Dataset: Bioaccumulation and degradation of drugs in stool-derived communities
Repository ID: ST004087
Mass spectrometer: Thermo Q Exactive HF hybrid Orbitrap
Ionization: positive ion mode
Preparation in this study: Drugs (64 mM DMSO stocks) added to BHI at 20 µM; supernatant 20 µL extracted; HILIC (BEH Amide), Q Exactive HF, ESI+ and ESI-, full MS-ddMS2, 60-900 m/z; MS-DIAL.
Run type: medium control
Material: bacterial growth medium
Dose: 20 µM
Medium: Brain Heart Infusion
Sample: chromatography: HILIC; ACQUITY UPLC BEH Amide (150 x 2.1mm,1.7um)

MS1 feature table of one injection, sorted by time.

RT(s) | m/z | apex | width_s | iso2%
109 | 188.1282 | 4.8e6 | 6 | -
109 | 207.2068 | 3.6e6 | 2 | -
109 | 158.0271 | 1.2e6 | 32 | -
110 | 83.9968 | 4.1e5 | 4 | -
110 | 141.0006 | 1.0e6 | 21 | -
110 | 112.0870 | 8.2e5 | 2 | -
111 | 156.1021 | 1.2e6 | 2 | -
111 | 147.1129 | 6.3e5 | 8 | -
111 | 139.0866 | 4.4e6 | 7 | -
111 | 72.0813 | 4.4e6 | 4 | -
111 | 85.0765 | 3.8e6 | 3 | -
111 | 190.1074 | 2.3e6 | 3 | -
111 | 251.1755 | 1.6e6 | 4 | -
111 | 187.0866 | 7.5e5 | 2 | -
111 | 186.9811 | 5.7e5 | 3 | -
111 | 100.1124 | 5.5e5 | 9 | -
111 | 175.1193 | 4.8e5 | 8 | -
111 | 270.0951 | 4.2e5 | 3 | -
111 | 186.0761 | 2.7e6 | 3 | -
111 | 104.0898 | 1.5e6 | 4 | -
111 | 285.1598 | 1.2e6 | 2 | -
111 | 208.1809 | 1.2e6 | 3 | -
111 | 390.1760 | 7.3e5 | 3 | -
111 | 311.1061 | 6.6e5 | 2 | -
111 | 199.1079 | 3.9e5 | 7 | -
111 | 427.2553 | 3.8e5 | 3 | -
111 | 248.1128 | 3.3e5 | 5 | -
112 | 230.1025 | 4.6e6 | 4 | -
112 | 90.0554 | 2.7e6 | 67 | -
112 | 747.3715 | 2.2e6 | 4 | -
112 | 180.1020 | 1.8e6 | 2 | -
112 | 272.1283 | 8.9e5 | 2 | -
112 | 170.0925 | 6.7e5 | 2 | -
112 | 469.2659 | 5.5e5 | 3 | -
112 | 217.0642 | 4.7e5 | 3 | -
112 | 128.0820 | 4.6e5 | 2 | -
112 | 158.1540 | 4.1e5 | 14 | -
112 | 98.0716 | 3.4e5 | 4 | -
112 | 197.1286 | 3.3e6 | 3 | -
112 | 158.0925 | 1.9e6 | 2 | -
112 | 510.2927 | 6.0e5 | 2 | -
112 | 212.0920 | 5.3e5 | 3 | -
112 | 247.1080 | 5.1e5 | 3 | -
112 | 604.2683 | 5.0e5 | 7 | -
112 | 299.1755 | 3.9e5 | 2 | -
112 | 769.3533 | 3.8e5 | 3 | -
113 | 151.0755 | 2.2e6 | 3 | -
113 | 168.1020 | 1.5e6 | 3 | -
113 | 367.2463 | 7.0e5 | 3 | -
113 | 313.2123 | 5.8e5 | 3 | -
113 | 413.2398 | 4.4e5 | 6 | -
113 | 267.1707 | 4.0e5 | 3 | -
113 | 193.1086 | 3.5e5 | 4 | -
113 | 182.0813 | 1.1e6 | 5 | -
113 | 354.1662 | 4.3e5 | 6 | -
113 | 244.2021 | 3.3e5 | 2 | -
113 | 90.0554 | 3.9e6 | 5 | -
113 | 86.0605 | 1.1e6 | 8 | -
113 | 261.1235 | 9.8e5 | 3 | -
113 | 293.1134 | 9.2e5 | 3 | -
113 | 126.0551 | 7.8e5 | 15 | -
113 | 220.1082 | 6.8e5 | 2 | -
113 | 307.1442 | 5.9e5 | 3 | -
113 | 328.1870 | 5.8e5 | 5 | -
113 | 331.1975 | 4.4e5 | 3 | -
113 | 215.1028 | 4.1e5 | 5 | -
113 | 252.1708 | 3.7e5 | 4 | -
113 | 200.1032 | 3.7e5 | 5 | -
114 | 176.0919 | 1.2e6 | 5 | -
114 | 378.2394 | 9.9e5 | 5 | -
114 | 264.1133 | 9.4e5 | 2 | -
114 | 305.1496 | 7.4e5 | 3 | -
114 | 310.2127 | 7.3e5 | 3 | -
114 | 219.1129 | 5.5e5 | 6 | -
114 | 129.0660 | 4.6e5 | 6 | -
114 | 651.3721 | 3.9e5 | 2 | -
114 | 372.2246 | 3.6e5 | 5 | -
114 | 505.2297 | 2.6e6 | 2 | -
114 | 155.0816 | 1.1e6 | 3 | -
114 | 568.2983 | 8.7e5 | 4 | -
114 | 127.0868 | 7.9e5 | 3 | -
114 | 271.1439 | 7.7e5 | 3 | -
114 | 416.3232 | 7.5e5 | 3 | -
114 | 398.2400 | 7.3e5 | 5 | -
114 | 489.3078 | 7.2e5 | 5 | -
114 | 130.0864 | 6.9e5 | 9 | -
114 | 590.2831 | 5.4e5 | 4 | -
114 | 372.2130 | 4.7e5 | 5 | -
114 | 136.0758 | 3.5e5 | 4 | -
114 | 325.1871 | 3.3e5 | 2 | -
115 | 275.1027 | 1.2e6 | 3 | -
115 | 542.2825 | 1.1e6 | 3 | -
115 | 586.3817 | 7.8e5 | 3 | -
115 | 347.1968 | 6.6e5 | 3 | -
115 | 382.1836 | 5.7e5 | 3 | -
115 | 224.1283 | 4.4e5 | 7 | -
115 | 239.1502 | 4.4e5 | 4 | -
115 | 370.0698 | 4.4e5 | 6 | -
115 | 503.2536 | 4.4e5 | 4 | -
115 | 324.1290 | 4.2e5 | 5 | -
